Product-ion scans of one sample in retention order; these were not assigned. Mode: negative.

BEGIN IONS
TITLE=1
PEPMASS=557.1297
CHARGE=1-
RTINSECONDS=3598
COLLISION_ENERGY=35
513.1873 100
514.1540 17
END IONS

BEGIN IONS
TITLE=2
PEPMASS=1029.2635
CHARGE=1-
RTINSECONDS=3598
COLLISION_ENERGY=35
985.2080 100
END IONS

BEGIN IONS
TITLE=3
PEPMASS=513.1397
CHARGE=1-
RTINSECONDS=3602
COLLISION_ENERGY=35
163.0361 73
164.0977 27
349.0768 95
350.1788 100
367.1084 52
368.2053 56
469.3108 13
470.2708 29
END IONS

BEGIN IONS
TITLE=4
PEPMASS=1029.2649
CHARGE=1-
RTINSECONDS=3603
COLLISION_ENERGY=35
985.1246 100
END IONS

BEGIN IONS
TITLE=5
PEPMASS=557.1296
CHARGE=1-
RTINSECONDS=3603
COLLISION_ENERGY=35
513.1674 100
514.0995 42
END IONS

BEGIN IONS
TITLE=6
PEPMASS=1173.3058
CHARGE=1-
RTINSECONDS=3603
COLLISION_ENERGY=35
1129.1294 100
END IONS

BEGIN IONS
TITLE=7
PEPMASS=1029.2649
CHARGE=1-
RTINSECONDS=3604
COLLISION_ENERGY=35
985.4180 18
986.1438 100
END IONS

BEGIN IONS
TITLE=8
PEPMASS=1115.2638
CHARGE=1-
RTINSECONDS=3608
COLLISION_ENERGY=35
1027.1104 100
1070.8677 20
END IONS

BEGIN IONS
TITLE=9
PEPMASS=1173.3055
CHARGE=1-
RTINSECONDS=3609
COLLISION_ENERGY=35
1129.0883 100
END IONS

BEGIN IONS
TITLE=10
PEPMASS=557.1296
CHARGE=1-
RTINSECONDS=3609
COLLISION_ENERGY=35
513.1414 100
514.1707 65
535.4903 6
END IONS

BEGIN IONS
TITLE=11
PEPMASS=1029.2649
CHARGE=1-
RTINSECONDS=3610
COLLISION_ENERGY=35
821.8802 5
985.2913 14
986.1479 100
END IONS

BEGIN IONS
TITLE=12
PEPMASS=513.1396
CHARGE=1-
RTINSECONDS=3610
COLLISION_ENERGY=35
162.9865 67
164.0728 19
349.1385 100
350.0997 78
367.1392 51
368.1744 40
409.1539 7
410.2402 7
469.1560 21
470.2046 35
END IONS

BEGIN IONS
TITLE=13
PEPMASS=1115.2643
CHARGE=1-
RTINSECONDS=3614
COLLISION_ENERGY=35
1027.0663 100
1070.9453 19
END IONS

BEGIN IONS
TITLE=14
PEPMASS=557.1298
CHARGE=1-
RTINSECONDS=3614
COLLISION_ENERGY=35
513.1163 100
END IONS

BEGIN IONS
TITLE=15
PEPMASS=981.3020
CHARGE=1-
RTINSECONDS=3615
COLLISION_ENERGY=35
473.0436 57
527.0302 99
605.2197 69
655.0903 79
871.1461 82
907.3801 77
918.7311 68
937.3992 100
962.9520 75
963.6375 74
END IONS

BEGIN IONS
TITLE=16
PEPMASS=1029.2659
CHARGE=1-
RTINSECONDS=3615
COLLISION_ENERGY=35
985.5345 15
986.1530 100
END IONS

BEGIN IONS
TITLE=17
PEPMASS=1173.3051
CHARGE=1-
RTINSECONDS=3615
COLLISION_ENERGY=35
1130.1853 100
END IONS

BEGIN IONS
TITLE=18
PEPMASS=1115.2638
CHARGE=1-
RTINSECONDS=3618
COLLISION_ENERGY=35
1027.1097 100
1070.8672 15
END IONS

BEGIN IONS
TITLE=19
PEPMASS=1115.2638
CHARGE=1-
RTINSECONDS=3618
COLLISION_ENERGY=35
1027.0110 8
1028.1072 100
1071.9979 24
END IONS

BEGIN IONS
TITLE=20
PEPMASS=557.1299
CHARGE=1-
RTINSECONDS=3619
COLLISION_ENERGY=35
513.0695 100
END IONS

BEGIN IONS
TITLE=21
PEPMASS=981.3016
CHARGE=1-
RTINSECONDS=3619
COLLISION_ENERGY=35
422.4474 33
423.3052 19
509.3046 19
545.2460 22
615.1129 27
655.2065 26
661.6173 16
672.9225 46
895.6273 23
963.2795 100
END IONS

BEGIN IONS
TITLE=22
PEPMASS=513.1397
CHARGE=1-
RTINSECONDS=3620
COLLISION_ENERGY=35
162.9632 49
211.1558 5
289.1863 6
307.1658 7
349.2119 100
367.1660 47
409.1888 39
469.1691 54
494.1369 5
END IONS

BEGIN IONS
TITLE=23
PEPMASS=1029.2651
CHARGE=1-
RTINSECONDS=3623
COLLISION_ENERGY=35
985.0562 100
END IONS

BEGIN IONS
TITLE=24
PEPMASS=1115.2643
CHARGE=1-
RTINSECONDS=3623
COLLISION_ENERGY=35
1027.0581 43
1028.0989 100
1028.8704 4
1029.8391 4
1070.8823 13
1071.9407 25
END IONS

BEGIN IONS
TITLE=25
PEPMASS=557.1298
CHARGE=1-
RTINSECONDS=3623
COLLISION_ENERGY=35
513.1516 100
END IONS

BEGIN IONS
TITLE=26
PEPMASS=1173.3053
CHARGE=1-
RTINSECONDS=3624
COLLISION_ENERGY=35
1129.3441 13
1130.1589 100
END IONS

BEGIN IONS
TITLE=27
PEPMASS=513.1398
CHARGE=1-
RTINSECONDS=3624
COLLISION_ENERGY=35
163.0124 49
211.0695 5
307.1884 9
349.2057 100
367.1970 50
409.1691 47
469.2518 51
495.2528 4
END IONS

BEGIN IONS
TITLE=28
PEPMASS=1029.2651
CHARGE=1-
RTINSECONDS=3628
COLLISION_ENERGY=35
985.1401 100
END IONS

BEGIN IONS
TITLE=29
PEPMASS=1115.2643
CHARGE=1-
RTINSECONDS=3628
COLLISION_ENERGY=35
985.9492 5
1027.3776 27
1028.1782 100
1030.0220 8
1071.2256 6
1072.0632 29
END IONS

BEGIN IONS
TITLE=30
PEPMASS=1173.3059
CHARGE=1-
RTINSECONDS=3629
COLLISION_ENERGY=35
966.1920 4
1130.0989 100
END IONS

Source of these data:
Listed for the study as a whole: Petroselinum crispum, blank sample
Mass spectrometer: LTQ-FT (Thermo Fisher Scientific)
Sample: cultivar: Paramount; treatment: greenhouse grown; tissue: shoot
Data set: LC-MS analysis of parsley
